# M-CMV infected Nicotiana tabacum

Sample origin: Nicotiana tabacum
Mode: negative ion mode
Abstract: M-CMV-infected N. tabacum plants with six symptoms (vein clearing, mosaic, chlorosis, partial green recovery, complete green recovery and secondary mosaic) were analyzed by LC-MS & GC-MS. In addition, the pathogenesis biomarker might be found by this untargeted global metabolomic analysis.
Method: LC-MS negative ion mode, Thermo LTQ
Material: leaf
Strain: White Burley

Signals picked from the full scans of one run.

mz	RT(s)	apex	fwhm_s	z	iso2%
338.3	249	4.8e2	3	-	-
511.8	249	4.8e2	3	-	-
804.4	249	1.4e3	5	-	-
206.2	249	1.3e3	5	-	-
535.4	249	1.2e3	4	-	-
612.5	249	8.3e2	2	1	-
386.7	249	7.1e2	7	-	-
641.5	249	7.1e2	6	-	-
683.5	249	6.2e2	15	-	-
559.3	249	6.0e2	9	-	-
494.8	249	5.9e2	7	-	-
402.9	249	5.9e2	3	-	-
760.3	249	5.4e2	3	-	-
827.5	249	5.3e2	5	-	-
699.8	249	4.9e2	3	-	-
363.1	250	2.2e3	2	-	-
449.2	250	1.7e3	2	-	-
364.5	250	1.4e3	6	-	-
96.2	250	1.3e3	20	-	-
365.2	250	1.2e3	5	-	-
432.6	250	1.0e3	4	-	-
833.6	250	8.8e2	5	-	-
686.9	250	5.2e2	3	-	-
349.2	250	3.7e3	3	1	-
154.3	250	2.8e3	2	-	-
153.1	250	1.9e3	12	-	-
296.5	250	1.4e3	4	-	-
314.5	250	1.2e3	3	-	-
324.3	250	8.6e2	4	-	-
513.0	250	8.0e2	3	-	-
469.3	250	7.9e2	5	-	-
344.7	250	7.4e2	6	-	-
246.2	250	7.2e2	4	-	-
730.5	250	6.8e2	4	-	-
446.5	250	6.8e2	4	-	-
443.3	250	6.5e2	9	-	-
938.6	250	6.3e2	5	-	-
936.4	250	6.0e2	9	-	-
639.4	250	4.9e2	12	-	-
622.5	250	4.9e2	4	-	-
396.3	250	4.8e2	4	-	-
543.0	251	8.5e2	2	-	-
532.9	251	7.4e2	2	-	-
236.5	251	7.0e2	2	-	-
293.2	251	5.9e2	6	-	-
323.2	251	1.7e3	3	-	-
433.1	251	1.7e3	2	-	-
405.2	251	1.1e3	2	1	-
541.3	251	9.7e2	4	-	-
764.4	251	7.7e2	3	-	-
586.3	251	6.6e2	2	-	-
803.3	252	1.7e3	4	-	-
801.4	252	1.5e3	3	-	-
275.2	252	1.4e3	2	-	-
228.2	252	1.0e3	10	-	-
585.1	252	7.2e2	3	-	-
715.5	252	6.7e2	4	-	-
517.1	252	6.6e2	4	-	-
837.4	252	5.8e2	3	-	-
624.0	252	4.8e2	2	-	-
583.8	252	4.8e2	5	-	-
277.4	252	7.9e2	4	-	-
361.2	252	7.8e2	8	-	-
392.4	252	6.7e2	4	-	-
833.0	252	6.3e2	4	-	-
447.2	252	6.2e2	6	-	-
140.1	252	5.7e2	20	-	-
684.6	252	5.1e2	14	-	-
690.5	252	5.0e2	3	-	-
427.2	252	4.9e2	2	-	-
203.1	253	3.8e3	2	-	-
264.7	253	1.6e3	9	-	-
208.1	253	7.1e2	41	-	-
523.5	253	5.7e2	11	-	-
619.2	253	4.8e2	3	-	-
448.6	253	6.8e2	3	-	-
377.3	253	5.6e2	12	-	-
537.4	253	5.2e2	8	-	-
300.4	253	4.8e2	3	-	-
501.1	253	4.8e2	6	-	-
357.0	254	1.5e3	7	1	-
376.4	254	1.0e3	4	-	-
467.5	254	1.0e3	3	1	-
334.7	254	8.3e2	13	-	-
413.0	254	7.6e2	2	-	-
389.2	254	5.3e2	6	-	-
333.3	254	2.5e3	3	-	-
221.0	254	1.6e3	12	-	-
373.2	254	1.3e3	5	-	-
244.0	254	6.4e2	30	-	-
417.1	254	6.3e2	6	-	-
403.3	255	1.8e3	2	1	-
819.4	255	1.6e3	2	1	-
370.9	255	9.9e2	10	-	-
278.4	255	7.8e2	4	-	-
744.7	255	5.5e2	4	-	-
438.8	255	5.4e2	3	-	-
195.1	255	1.5e3	2	1	-
236.2	255	1.3e3	2	-	-
659.6	255	1.1e3	4	-	-
857.4	255	8.4e2	2	-	-
348.5	255	6.8e2	6	-	-
512.6	255	6.5e2	4	-	-
671.2	255	5.5e2	3	-	-
261.1	256	7.0e2	9	-	-
370.3	256	6.8e2	3	-	-
454.2	256	6.4e2	11	-	-
314.1	256	6.0e2	8	-	-
821.3	256	3.8e3	2	1	26
356.3	256	1.2e3	3	-	-
643.4	256	5.4e2	15	-	-
716.2	256	5.0e2	14	-	-
843.3	256	4.9e2	10	-	-
337.2	256	4.8e2	5	-	-
835.3	257	1.9e3	1	1	-
551.0	257	1.1e3	2	-	-
350.7	257	8.2e2	3	-	-
518.5	257	6.2e2	6	-	-
419.0	257	5.7e2	15	-	-
618.4	257	3.0e3	2	1	13
399.2	257	2.5e3	2	1	-
356.5	257	1.6e3	7	1	-
266.9	257	1.0e3	8	-	-
937.7	257	7.7e2	3	-	-
487.3	257	5.0e2	5	-	-
451.3	258	1.4e3	2	1	-
541.3	258	1.0e3	2	-	-
236.4	258	7.1e2	3	-	-
387.0	258	7.0e2	14	-	-
497.3	258	6.6e2	4	-	-
731.3	258	5.4e2	14	-	-
322.3	258	5.2e2	4	-	-
308.7	258	4.8e2	5	-	-
252.1	258	4.8e2	21	-	-
321.2	258	1.4e3	3	-	-
770.6	258	9.9e2	2	-	-
663.5	258	7.9e2	6	-	-
670.8	258	6.9e2	3	-	-
697.5	258	6.5e2	2	-	-
372.2	258	6.1e2	6	-	-
485.1	258	5.9e2	2	-	-
456.7	258	4.8e2	5	-	-
343.2	259	7.7e2	4	-	-
537.2	259	5.6e2	4	-	-
967.4	259	5.5e2	2	-	-
349.2	259	1.3e3	2	-	-
395.1	259	9.0e2	8	-	-
178.2	259	7.6e2	4	-	-
339.0	259	6.5e2	6	-	-
559.4	259	6.4e2	8	-	-
354.2	259	5.1e2	5	-	-
632.7	259	5.1e2	4	-	-
629.1	259	5.0e2	5	-	-
394.9	260	6.6e2	6	-	-
282.2	260	5.6e2	18	-	-
661.3	260	5.0e2	13	-	-
623.2	260	5.0e2	11	-	-
539.2	260	6.4e2	3	-	-
392.9	260	5.7e2	8	-	-
607.3	260	4.9e2	2	-	-
568.3	260	4.9e2	12	-	-
382.9	261	2.4e3	2	1	20
373.1	261	1.3e3	5	-	-
341.2	261	7.4e2	14	-	-
236.1	261	6.8e2	4	-	-
585.1	261	5.9e2	5	-	-
436.3	261	5.8e2	6	-	-
352.9	261	7.8e2	6	-	-
398.3	261	7.1e2	3	-	-
445.3	261	6.9e2	10	-	-
326.2	261	6.6e2	16	-	-
471.3	261	6.0e2	9	-	-
90.2	262	2.9e3	58	-	-
371.3	262	1.6e3	3	-	-
435.2	262	7.9e2	7	-	-
286.5	262	6.2e2	11	-	-
609.3	263	6.3e2	4	1	-
591.5	263	6.1e2	8	-	-
399.3	263	1.9e3	3	-	-
264.6	263	1.4e3	3	-	-
579.4	263	8.3e2	3	-	-
877.4	263	6.1e2	3	1	-
681.4	263	5.6e2	5	-	-
457.4	263	4.8e2	3	-	-
741.4	263	4.8e2	5	-	-
413.1	264	2.7e3	2	1	-
351.3	264	1.9e3	2	1	-
365.2	264	1.5e3	3	-	-
367.2	264	1.0e3	3	1	-
182.3	264	9.8e2	3	-	-
317.8	264	7.8e2	3	-	-
731.1	264	6.7e2	6	-	-
561.1	264	5.7e2	4	-	-
697.2	264	5.6e2	7	-	-
458.4	264	5.6e2	3	-	-
541.1	264	5.5e2	9	-	-
639.6	264	5.4e2	8	1	-
763.3	264	5.4e2	7	1	-
577.3	264	5.3e2	10	-	-
392.2	264	4.9e2	7	-	-
513.2	264	4.8e2	8	-	-
521.4	264	3.2e3	3	1	-
669.5	264	1.8e3	3	1	-
409.3	264	1.2e3	3	-	-
747.2	264	5.4e2	10	-	-
557.2	264	5.3e2	5	-	-
642.5	264	5.1e2	14	-	-
736.8	264	5.1e2	6	-	-
671.5	265	4.1e3	2	1	16
499.4	265	2.8e3	3	1	-
372.9	265	1.3e3	10	-	-
454.4	265	6.9e2	8	-	-
503.8	265	6.4e2	4	-	-
386.5	265	5.6e2	7	-	-
566.7	265	5.2e2	6	-	-
401.1	265	3.2e3	3	-	-
847.3	265	2.2e3	2	1	21
869.3	265	1.1e3	3	1	-
841.4	265	9.3e2	2	-	-
863.4	265	8.4e2	3	1	-
891.4	265	8.1e2	2	1	-
819.2	265	6.7e2	7	-	-
535.4	265	6.4e2	5	1	-
872.4	265	5.6e2	7	-	-
470.3	265	5.3e2	3	-	-
453.3	265	5.2e2	6	-	-
381.2	265	4.8e2	5	-	-
819.5	266	1.4e3	6	1	-
645.4	266	1.0e3	3	1	-
236.4	266	9.2e2	7	-	-
237.1	266	8.2e2	3	-	-
258.5	266	8.0e2	2	-	-
370.5	266	6.4e2	9	-	-
931.6	266	5.7e2	3	-	-
491.2	266	5.6e2	15	-	-
606.6	266	5.2e2	3	-	-
715.2	266	1.3e3	4	1	-
415.2	266	5.9e2	18	-	-
543.4	266	5.2e2	19	-	-
437.1	267	1.2e3	2	-	-
361.2	267	1.2e3	5	1	-
682.6	267	7.8e2	6	-	-
705.0	267	5.8e2	8	-	-
503.4	267	5.8e2	7	-	-
675.4	267	5.5e2	10	-	-
733.0	267	4.8e2	10	-	-
517.4	267	1.4e3	5	1	-
351.3	267	1.3e3	2	-	-
389.1	267	1.0e3	2	-	-
317.3	267	8.4e2	11	-	-
683.1	267	7.2e2	4	-	-
725.4	267	6.4e2	15	-	-
726.4	267	6.4e2	2	-	-
624.7	267	5.7e2	3	-	-
832.9	267	5.4e2	3	-	-
303.2	267	5.3e2	21	-	-
649.0	267	5.2e2	6	-	-
711.0	267	5.2e2	4	-	-
661.2	267	5.1e2	7	-	-
705.9	267	4.9e2	4	-	-
532.3	268	2.6e3	3	1	23
483.0	268	1.4e3	3	-	-
220.4	268	1.4e3	10	-	-
96.2	268	1.3e3	28	-	-
482.4	268	1.1e3	5	-	-
484.2	268	1.0e3	3	-	-
387.0	268	9.5e2	17	-	-
623.4	268	7.5e2	5	-	-
378.5	268	6.2e2	13	-	-
674.5	268	5.4e2	3	-	-
434.2	268	5.4e2	5	-	-
364.2	268	5.3e2	5	-	-
439.3	268	5.2e2	9	-	-
941.1	268	5.2e2	3	-	-
349.0	268	5.1e2	7	-	-
411.1	268	5.1e2	7	-	-
573.3	268	5.1e2	3	-	-
571.0	269	1.4e3	4	1	-
312.7	269	1.3e3	3	-	-
305.3	269	2.0e3	4	-	-
334.4	269	8.0e2	11	-	-
497.0	269	6.8e2	13	-	-
665.5	269	5.9e2	10	-	-
447.2	269	5.7e2	10	-	-
477.3	269	5.5e2	5	-	-
272.3	269	5.2e2	4	-	-
499.0	270	1.7e3	4	-	-
536.6	270	6.3e2	6	-	-
497.4	270	6.0e2	7	-	-
478.3	270	5.9e2	7	-	-
465.2	270	3.6e3	2	-	-
435.2	270	8.2e2	7	-	-
282.3	270	6.8e2	7	-	-
392.8	270	6.1e2	3	-	-
533.1	270	5.8e2	4	-	-
370.4	270	5.2e2	3	-	-
377.1	270	4.8e2	7	-	-
317.7	270	4.8e2	3	-	-
487.2	271	6.2e2	4	-	-
547.0	271	5.4e2	13	-	-
735.0	271	5.0e2	4	-	-
388.7	271	4.9e2	6	-	-
250.9	271	2.6e3	52	-	-
409.3	271	2.4e3	2	1	-
86.3	271	1.6e3	6	-	-
264.4	271	1.3e3	15	-	-
405.1	271	8.8e2	5	-	-
350.5	271	6.3e2	14	-	-
407.1	271	6.2e2	6	-	-
455.3	271	6.0e2	11	-	-
472.5	271	4.8e2	10	-	-
772.9	271	4.8e2	5	-	-
395.0	272	1.9e3	3	1	-
357.4	272	1.5e3	3	-	-
333.2	272	1.3e3	2	-	-
488.9	272	7.9e2	6	-	-
348.4	272	7.0e2	5	-	-
643.3	272	6.1e2	3	-	-
537.4	272	6.1e2	11	-	-
485.0	272	6.0e2	2	-	-
431.2	272	5.7e2	10	-	-
471.1	272	5.1e2	3	-	-
750.8	272	5.0e2	4	-	-
88.2	272	2.6e3	17	-	-
488.6	272	7.1e2	5	-	-
727.8	272	6.2e2	5	-	-
390.6	272	6.2e2	6	-	-
681.1	272	6.0e2	8	-	-
346.7	272	5.7e2	5	-	-
417.4	272	5.6e2	5	-	-
427.2	272	4.9e2	11	-	-
464.2	272	4.9e2	5	-	-
448.2	273	6.4e2	2	-	-
220.2	273	6.2e2	5	-	-
321.3	273	5.7e2	6	-	-
731.0	273	5.7e2	3	-	-
519.4	273	2.8e3	4	1	-
325.3	273	1.9e3	2	-	-
771.4	273	1.6e3	3	-	-
361.3	273	1.3e3	2	-	-
587.2	273	8.9e2	8	-	-
479.3	273	4.9e2	9	-	-
400.3	273	4.8e2	6	-	-
523.0	274	2.2e3	1	-	-
349.3	274	1.6e3	2	-	-
569.1	274	7.9e2	13	-	-
403.1	274	7.5e2	13	-	-
350.8	274	7.5e2	12	-	-
352.8	274	6.4e2	4	-	-
625.4	274	5.1e2	20	-	-
485.5	274	4.8e2	4	-	-
586.6	274	5.9e2	5	-	-
542.4	274	5.4e2	3	-	-
627.4	274	5.3e2	13	-	-
272.8	275	1.4e3	38	-	-
314.6	275	1.0e3	3	-	-
371.3	275	7.3e2	4	-	-
562.9	275	6.7e2	3	-	-
603.1	275	5.5e2	5	-	-
447.1	275	5.3e2	4	-	-
306.3	275	4.8e2	4	-	-
965.2	275	1.5e3	2	1	-
334.9	275	1.3e3	12	-	-
453.3	275	1.1e3	3	-	-
418.4	275	5.5e2	17	-	-
308.5	276	2.0e3	2	-	-
373.0	276	9.0e2	5	-	-
286.9	276	8.7e2	15	-	-
440.4	276	8.5e2	14	-	-
425.1	276	5.9e2	6	-	-
350.2	276	5.0e2	5	-	-
280.5	276	1.2e3	21	-	-
392.9	276	1.0e3	3	-	-
484.6	276	6.9e2	10	-	-
636.7	276	5.9e2	5	-	-
386.4	276	5.9e2	8	-	-
718.8	276	5.4e2	2	-	-
359.3	277	1.9e3	3	1	-
539.3	277	1.6e3	4	1	-
390.1	277	6.5e2	13	-	-
364.4	277	6.4e2	19	-	-
394.1	277	5.7e2	7	-	-
682.6	277	5.6e2	8	-	-
644.2	277	5.3e2	10	-	-
643.0	277	5.2e2	7	-	-
595.5	277	4.9e2	4	1	-
583.0	277	2.0e3	2	-	-
317.8	277	1.1e3	5	-	-
563.4	277	1.1e3	9	-	-
789.4	277	8.8e2	3	1	-
643.4	277	7.5e2	5	-	-
585.5	277	6.5e2	3	-	-
720.9	277	5.1e2	5	-	-
501.4	278	3.7e3	2	1	-
579.4	278	1.8e3	2	1	-
264.9	278	1.5e3	20	-	-
433.2	278	1.4e3	2	-	-
355.3	278	1.1e3	7	-	-
585.2	278	8.4e2	7	1	-
440.7	278	7.2e2	8	-	-
